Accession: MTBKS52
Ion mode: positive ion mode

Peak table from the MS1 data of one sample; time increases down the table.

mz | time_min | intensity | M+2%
169.973 | 7.29 | 1.9e1 | -
528.141 | 7.31 | 4.6e1 | -
111.977 | 7.33 | 2.3e1 | -
115.963 | 7.34 | 2.2e1 | -
141.957 | 7.35 | 4.5e1 | -
241.875 | 7.36 | 1.8e1 | -
186.953 | 7.37 | 4.7e1 | -
110.015 | 7.37 | 2.5e1 | -
113.962 | 7.40 | 6.8e1 | -
401.165 | 7.41 | 2.7e1 | -
157.997 | 7.42 | 1.7e1 | -
130.962 | 7.43 | 6.1e1 | -
111.984 | 7.43 | 2.6e1 | -
396.224 | 7.45 | 1.7e1 | -
186.957 | 7.46 | 4.6e1 | -
401.163 | 7.47 | 3.0e1 | -
283.055 | 7.48 | 2.7e1 | -
111.979 | 7.48 | 2.6e1 | -
238.057 | 7.49 | 3.5e1 | -
323.078 | 7.51 | 3.7e1 | -
139.983 | 7.51 | 2.1e1 | -
366.143 | 7.54 | 8.0e1 | -
389.153 | 7.54 | 2.4e1 | -
844.224 | 7.54 | 1.5e1 | -
307.083 | 7.55 | 6.6e1 | -
717.384 | 7.55 | 5.2e1 | -
213.141 | 7.55 | 3.4e1 | -
323.073 | 7.55 | 3.3e1 | -
376.303 | 7.55 | 2.3e1 | -
110.012 | 7.55 | 2.1e1 | -
885.224 | 7.55 | 1.9e1 | -
843.207 | 7.55 | 1.8e1 | -
135.112 | 7.55 | 1.7e1 | -
100.504 | 7.55 | 1.7e1 | -
149.128 | 7.56 | 5.8e1 | -
612.281 | 7.56 | 5.1e1 | -
141.954 | 7.56 | 3.3e1 | -
481.308 | 7.56 | 2.5e1 | -
613.288 | 7.57 | 4.2e1 | -
266.058 | 7.58 | 6.4e1 | -
283.050 | 7.58 | 1.8e1 | -
296.225 | 7.58 | 5.5e1 | -
362.282 | 7.58 | 4.5e1 | -
147.114 | 7.58 | 4.5e1 | -
112.013 | 7.60 | 2.9e1 | -
196.132 | 7.60 | 2.2e1 | -
683.445 | 7.62 | 2.9e1 | -
369.189 | 7.62 | 2.1e1 | -
278.218 | 7.63 | 3.5e1 | -
267.067 | 7.63 | 3.3e1 | -
169.970 | 7.63 | 1.6e1 | -
981.439 | 7.63 | 1.4e1 | -
135.114 | 7.64 | 4.2e1 | -
159.117 | 7.64 | 3.2e1 | -
133.097 | 7.64 | 4.3e1 | -
348.264 | 7.64 | 1.9e1 | -
601.305 | 7.65 | 8.0e1 | -
387.159 | 7.66 | 4.9e1 | -
480.215 | 7.66 | 2.7e1 | -
105.071 | 7.66 | 2.4e1 | -
167.141 | 7.66 | 2.4e1 | -
309.081 | 7.66 | 2.0e1 | -
257.221 | 7.66 | 1.7e1 | -
180.142 | 7.67 | 8.5e1 | -
385.160 | 7.67 | 6.1e1 | -
177.121 | 7.67 | 3.1e1 | -
521.292 | 7.67 | 1.9e1 | -
597.311 | 7.67 | 1.4e1 | -
213.138 | 7.68 | 2.6e1 | -
198.152 | 7.68 | 1.7e1 | -
485.236 | 7.69 | 3.8e1 | -
119.083 | 7.69 | 4.0e1 | -
297.092 | 7.69 | 1.6e1 | -
137.130 | 7.70 | 3.1e1 | -
453.273 | 7.70 | 2.4e1 | -
486.238 | 7.71 | 1.9e1 | -
141.961 | 7.73 | 3.6e1 | -
241.880 | 7.74 | 1.7e1 | -
273.074 | 7.75 | 3.4e1 | -
237.140 | 7.76 | 7.6e1 | -
271.080 | 7.76 | 6.8e1 | -
487.229 | 7.76 | 2.3e1 | -
504.205 | 7.76 | 2.2e1 | -
198.150 | 7.77 | 2.4e1 | -
159.959 | 7.79 | 2.0e1 | -
115.964 | 7.79 | 1.7e1 | -
112.015 | 7.82 | 3.3e1 | -
157.995 | 7.82 | 1.6e1 | -
111.981 | 7.83 | 2.1e1 | -
171.994 | 7.84 | 2.0e1 | -
680.242 | 7.87 | 3.3e1 | -
115.960 | 7.87 | 2.5e1 | -
139.986 | 7.87 | 2.3e1 | -
682.258 | 7.88 | 3.3e1 | -
257.221 | 7.89 | 7.8e1 | -
602.338 | 7.89 | 5.3e1 | -
169.978 | 7.89 | 2.2e1 | -
566.290 | 7.89 | 1.8e1 | -
505.270 | 7.90 | 4.3e1 | -
112.014 | 7.90 | 3.8e1 | -
141.959 | 7.91 | 4.9e1 | -
679.248 | 7.91 | 3.3e1 | -
171.989 | 7.91 | 1.5e1 | -
283.236 | 7.91 | 5.8e1 | -
637.223 | 7.91 | 2.5e1 | -
608.296 | 7.92 | 5.7e1 | -
100.505 | 7.92 | 1.9e1 | -
154.991 | 7.92 | 1.6e1 | -
186.952 | 7.93 | 5.3e1 | -
532.292 | 7.93 | 3.7e1 | -
485.273 | 7.93 | 2.5e1 | -
641.239 | 7.93 | 1.9e1 | -
249.060 | 7.93 | 1.5e1 | -
547.279 | 7.94 | 3.7e1 | -
302.249 | 7.94 | 3.1e1 | -
258.220 | 7.94 | 1.5e1 | -
636.210 | 7.95 | 3.9e1 | -
487.266 | 7.95 | 2.6e1 | -
299.227 | 7.96 | 2.8e1 | -
640.225 | 7.97 | 3.1e1 | -
532.282 | 7.98 | 2.9e1 | -
513.274 | 7.99 | 2.6e1 | -
551.290 | 8.00 | 3.3e1 | -
115.962 | 8.00 | 2.1e1 | -
557.153 | 8.01 | 4.2e1 | -
680.251 | 8.01 | 2.6e1 | -
485.280 | 8.01 | 2.3e1 | -
602.343 | 8.02 | 3.8e1 | -
145.930 | 8.02 | 2.4e1 | -
636.229 | 8.02 | 2.4e1 | -
557.147 | 8.03 | 3.7e1 | -
605.271 | 8.04 | 1.8e1 | -
128.949 | 8.07 | 6.6e1 | -
110.016 | 8.07 | 2.7e1 | -
145.925 | 8.07 | 1.7e1 | -
111.516 | 8.08 | 1.7e1 | -
186.954 | 8.11 | 5.0e1 | -
111.979 | 8.11 | 2.6e1 | -
100.507 | 8.11 | 2.4e1 | -
149.019 | 8.11 | 1.9e1 | -
169.972 | 8.13 | 2.0e1 | -
1461.657 | 8.14 | 1.6e1 | -
139.982 | 8.16 | 2.5e1 | -
157.995 | 8.17 | 1.5e1 | -
141.956 | 8.18 | 5.4e1 | -
111.983 | 8.18 | 2.1e1 | -
130.964 | 8.19 | 6.4e1 | -
171.986 | 8.19 | 1.4e1 | -
159.961 | 8.24 | 1.5e1 | -
228.191 | 8.24 | 1.8e1 | -
154.985 | 8.24 | 1.8e1 | -
115.966 | 8.25 | 1.6e1 | -
186.955 | 8.28 | 5.9e1 | -
143.957 | 8.30 | 1.9e1 | -
184.980 | 8.30 | 1.9e1 | -
115.962 | 8.30 | 1.6e1 | -
139.983 | 8.31 | 1.9e1 | -
145.925 | 8.33 | 1.9e1 | -
171.989 | 8.34 | 1.6e1 | -
186.952 | 8.35 | 4.6e1 | -
115.965 | 8.35 | 1.6e1 | -
111.980 | 8.36 | 2.4e1 | -
157.999 | 8.39 | 1.7e1 | -
110.015 | 8.40 | 2.4e1 | -
113.959 | 8.41 | 5.5e1 | -
154.978 | 8.42 | 1.9e1 | -
111.975 | 8.42 | 1.6e1 | -
141.959 | 8.44 | 4.8e1 | -
100.506 | 8.44 | 2.2e1 | -
265.096 | 8.47 | 4.3e1 | -
111.516 | 8.48 | 1.4e1 | -
111.981 | 8.51 | 2.7e1 | -
186.952 | 8.53 | 4.9e1 | -
111.514 | 8.55 | 1.5e1 | -
100.507 | 8.56 | 1.9e1 | -
154.985 | 8.59 | 1.8e1 | -
141.959 | 8.61 | 4.7e1 | -
265.101 | 8.62 | 6.7e1 | -
186.955 | 8.62 | 5.3e1 | -
157.999 | 8.62 | 1.9e1 | -
139.988 | 8.66 | 2.0e1 | -
112.958 | 8.66 | 1.9e1 | -
128.949 | 8.67 | 7.0e1 | -
110.014 | 8.68 | 2.8e1 | -
115.962 | 8.68 | 2.4e1 | -
141.956 | 8.68 | 4.4e1 | -
111.976 | 8.70 | 2.6e1 | -
186.949 | 8.74 | 4.2e1 | -
112.953 | 8.74 | 1.8e1 | -
265.098 | 8.75 | 2.6e1 | -
111.981 | 8.75 | 2.2e1 | -
169.976 | 8.75 | 1.8e1 | -
169.969 | 8.76 | 1.6e1 | -
130.964 | 8.78 | 6.2e1 | -
186.957 | 8.81 | 4.8e1 | -
159.961 | 8.84 | 1.5e1 | -
113.961 | 8.85 | 7.0e1 | -
157.999 | 8.85 | 2.1e1 | -
154.989 | 8.85 | 2.1e1 | -
171.989 | 8.86 | 1.7e1 | -
186.953 | 8.87 | 5.6e1 | -
100.506 | 8.88 | 2.3e1 | -
111.518 | 8.90 | 1.7e1 | -
110.015 | 8.90 | 2.6e1 | -
159.965 | 8.94 | 1.5e1 | -
115.964 | 8.95 | 2.5e1 | -
433.228 | 9.04 | 6.1e1 | -
147.064 | 9.04 | 2.4e1 | -
486.088 | 9.05 | 7.8e1 | -
419.223 | 9.05 | 7.5e1 | -
369.161 | 9.05 | 4.4e1 | -
147.060 | 9.05 | 1.8e1 | -
467.212 | 9.06 | 2.9e1 | -
222.047 | 9.06 | 1.6e1 | -
425.126 | 9.09 | 5.4e1 | -
111.982 | 9.09 | 2.7e1 | -
288.284 | 9.11 | 3.1e1 | -
419.215 | 9.12 | 6.5e1 | -
281.095 | 9.12 | 4.2e1 | -
130.964 | 9.12 | 5.3e1 | -
241.883 | 9.15 | 1.4e1 | -
366.043 | 9.16 | 1.8e1 | -
128.948 | 9.18 | 4.8e1 | -
141.958 | 9.20 | 3.9e1 | -
796.312 | 9.21 | 3.3e1 | -
487.086 | 9.21 | 2.6e1 | -
101.066 | 9.24 | 1.4e1 | -
154.983 | 9.26 | 1.7e1 | -
169.972 | 9.29 | 2.1e1 | -
159.961 | 9.30 | 1.4e1 | -
288.286 | 9.31 | 2.9e1 | -
111.984 | 9.32 | 2.8e1 | -
100.506 | 9.32 | 2.8e1 | -
143.952 | 9.34 | 1.7e1 | -
186.955 | 9.35 | 5.7e1 | -
111.517 | 9.35 | 1.5e1 | -
112.012 | 9.36 | 5.4e1 | -
113.962 | 9.40 | 5.8e1 | -
141.955 | 9.40 | 4.2e1 | -
130.964 | 9.41 | 4.7e1 | -
157.998 | 9.46 | 1.6e1 | -
111.980 | 9.47 | 2.3e1 | -
171.981 | 9.47 | 1.5e1 | -
115.962 | 9.49 | 2.3e1 | -
139.983 | 9.50 | 2.4e1 | -
241.880 | 9.50 | 1.8e1 | -
186.957 | 9.50 | 4.9e1 | -
182.964 | 9.52 | 1.9e1 | -
154.984 | 9.56 | 2.8e1 | -
111.977 | 9.58 | 2.1e1 | -
145.921 | 9.58 | 1.5e1 | -
111.518 | 9.61 | 1.6e1 | -
141.955 | 9.62 | 4.5e1 | -
139.984 | 9.62 | 2.4e1 | -
241.879 | 9.62 | 1.8e1 | -
169.978 | 9.63 | 2.1e1 | -
115.962 | 9.64 | 2.3e1 | -
186.953 | 9.68 | 5.5e1 | -
128.949 | 9.70 | 6.3e1 | -
115.964 | 9.71 | 2.1e1 | -
100.505 | 9.72 | 2.4e1 | -
159.962 | 9.72 | 1.5e1 | -
111.517 | 9.72 | 1.9e1 | -
157.076 | 9.73 | 1.7e1 | -
113.961 | 9.77 | 5.8e1 | -
141.954 | 9.79 | 3.4e1 | -
140.992 | 9.79 | 1.6e1 | -
183.075 | 9.80 | 6.4e1 | -
111.519 | 9.80 | 2.2e1 | -
100.507 | 9.83 | 2.8e1 | -
182.979 | 9.88 | 1.7e1 | -
154.981 | 9.89 | 1.5e1 | -
115.960 | 9.89 | 2.9e1 | -
184.980 | 9.89 | 1.7e1 | -
303.876 | 9.89 | 1.5e1 | -
157.999 | 9.90 | 2.5e1 | -
113.011 | 9.90 | 1.6e1 | -
186.956 | 9.91 | 5.4e1 | -
112.958 | 9.91 | 1.7e1 | -
128.946 | 9.95 | 4.5e1 | -
186.953 | 9.96 | 4.8e1 | -
143.955 | 9.97 | 1.8e1 | -
111.515 | 9.97 | 1.8e1 | -
415.200 | 9.98 | 8.3e1 | -
130.963 | 9.98 | 4.8e1 | -
437.188 | 9.98 | 3.6e1 | -
446.239 | 9.99 | 8.1e1 | -
460.260 | 10.01 | 6.0e1 | -
111.983 | 10.01 | 2.2e1 | -
182.977 | 10.02 | 1.7e1 | -
111.519 | 10.05 | 1.7e1 | -
184.981 | 10.06 | 1.8e1 | -
241.881 | 10.10 | 1.9e1 | -
128.951 | 10.11 | 4.4e1 | -
100.506 | 10.11 | 2.6e1 | -
140.993 | 10.15 | 1.8e1 | -
111.984 | 10.16 | 2.5e1 | -
437.187 | 10.17 | 3.1e1 | -
346.286 | 10.18 | 4.4e1 | -
141.953 | 10.18 | 3.5e1 | -
135.109 | 10.18 | 1.4e1 | -
381.252 | 10.19 | 4.9e1 | -
337.228 | 10.21 | 8.0e1 | -
390.303 | 10.21 | 2.6e1 | -
416.216 | 10.21 | 2.0e1 | -
515.304 | 10.21 | 1.8e1 | -
732.277 | 10.21 | 1.6e1 | -
730.269 | 10.21 | 6.4e1 | -
498.295 | 10.21 | 2.3e1 | -
156.972 | 10.21 | 1.5e1 | -
335.251 | 10.22 | 3.6e1 | -
437.178 | 10.22 | 2.8e1 | -
700.340 | 10.23 | 6.5e1 | -
659.344 | 10.23 | 6.5e1 | -
497.298 | 10.23 | 5.7e1 | -
446.246 | 10.23 | 4.2e1 | -
261.215 | 10.23 | 3.1e1 | -
695.387 | 10.23 | 2.8e1 | -
366.140 | 10.23 | 2.7e1 | -
701.326 | 10.23 | 2.7e1 | -
143.959 | 10.23 | 2.0e1 | -
367.136 | 10.24 | 4.5e1 | -
128.946 | 10.25 | 4.2e1 | -
111.979 | 10.26 | 1.7e1 | -
140.996 | 10.27 | 1.8e1 | -
367.641 | 10.27 | 1.6e1 | -
169.971 | 10.28 | 1.4e1 | -
730.254 | 10.29 | 4.7e1 | -
241.876 | 10.29 | 1.7e1 | -
382.248 | 10.30 | 2.2e1 | -
368.137 | 10.30 | 2.2e1 | -
337.226 | 10.31 | 7.7e1 | -
390.309 | 10.31 | 3.9e1 | -
335.244 | 10.32 | 3.4e1 | -
100.504 | 10.32 | 2.4e1 | -
261.218 | 10.32 | 2.3e1 | -
182.972 | 10.32 | 2.0e1 | -
186.954 | 10.33 | 5.5e1 | -
130.963 | 10.33 | 4.7e1 | -
660.360 | 10.35 | 1.7e1 | -
128.949 | 10.36 | 4.3e1 | -
241.882 | 10.36 | 2.7e1 | -
141.955 | 10.37 | 4.1e1 | -
143.954 | 10.38 | 2.1e1 | -
521.260 | 10.39 | 3.9e1 | -
492.270 | 10.40 | 2.9e1 | -
540.293 | 10.42 | 3.9e1 | -
477.275 | 10.42 | 3.7e1 | -
111.980 | 10.42 | 2.0e1 | -
139.986 | 10.45 | 2.8e1 | -
143.955 | 10.47 | 2.6e1 | -
696.377 | 10.47 | 1.5e1 | -
730.271 | 10.48 | 7.9e1 | -
141.955 | 10.48 | 2.9e1 | -
368.131 | 10.48 | 2.1e1 | -
366.136 | 10.48 | 2.1e1 | -
145.930 | 10.48 | 1.6e1 | -
571.226 | 10.49 | 1.8e1 | -
261.218 | 10.49 | 4.4e1 | -
659.347 | 10.49 | 4.2e1 | -
115.962 | 10.49 | 2.8e1 | -
184.980 | 10.49 | 2.4e1 | -
695.380 | 10.50 | 4.3e1 | -
617.239 | 10.50 | 4.2e1 | -
595.270 | 10.50 | 3.1e1 | -
677.346 | 10.50 | 2.5e1 | -
286.119 | 10.50 | 1.4e1 | -
354.264 | 10.51 | 5.2e1 | -
241.879 | 10.53 | 2.0e1 | -
169.972 | 10.53 | 1.5e1 | -
521.264 | 10.54 | 2.9e1 | -
731.270 | 10.56 | 3.3e1 | -
595.284 | 10.57 | 3.1e1 | -
701.326 | 10.59 | 1.7e1 | -
154.981 | 10.59 | 1.5e1 | -
128.950 | 10.60 | 3.8e1 | -
141.976 | 10.60 | 2.1e1 | -
100.506 | 10.60 | 2.7e1 | -
335.252 | 10.61 | 6.8e1 | -
540.288 | 10.62 | 5.0e1 | -
115.964 | 10.62 | 2.4e1 | -
618.235 | 10.62 | 1.9e1 | -
694.384 | 10.63 | 6.4e1 | -
492.264 | 10.63 | 5.1e1 | -
128.946 | 10.63 | 3.2e1 | -
412.200 | 10.63 | 1.9e1 | -
145.932 | 10.63 | 1.8e1 | -
730.265 | 10.64 | 5.3e1 | -
493.253 | 10.65 | 1.5e1 | -
700.346 | 10.66 | 5.5e1 | -
141.961 | 10.67 | 4.0e1 | -
113.959 | 10.69 | 5.2e1 | -
367.141 | 10.69 | 2.0e1 | -
261.211 | 10.70 | 2.3e1 | -
354.262 | 10.71 | 3.4e1 | -
184.981 | 10.71 | 2.2e1 | -
111.982 | 10.71 | 1.6e1 | -
477.266 | 10.71 | 5.3e1 | -
241.881 | 10.72 | 2.3e1 | -
113.962 | 10.75 | 4.6e1 | -
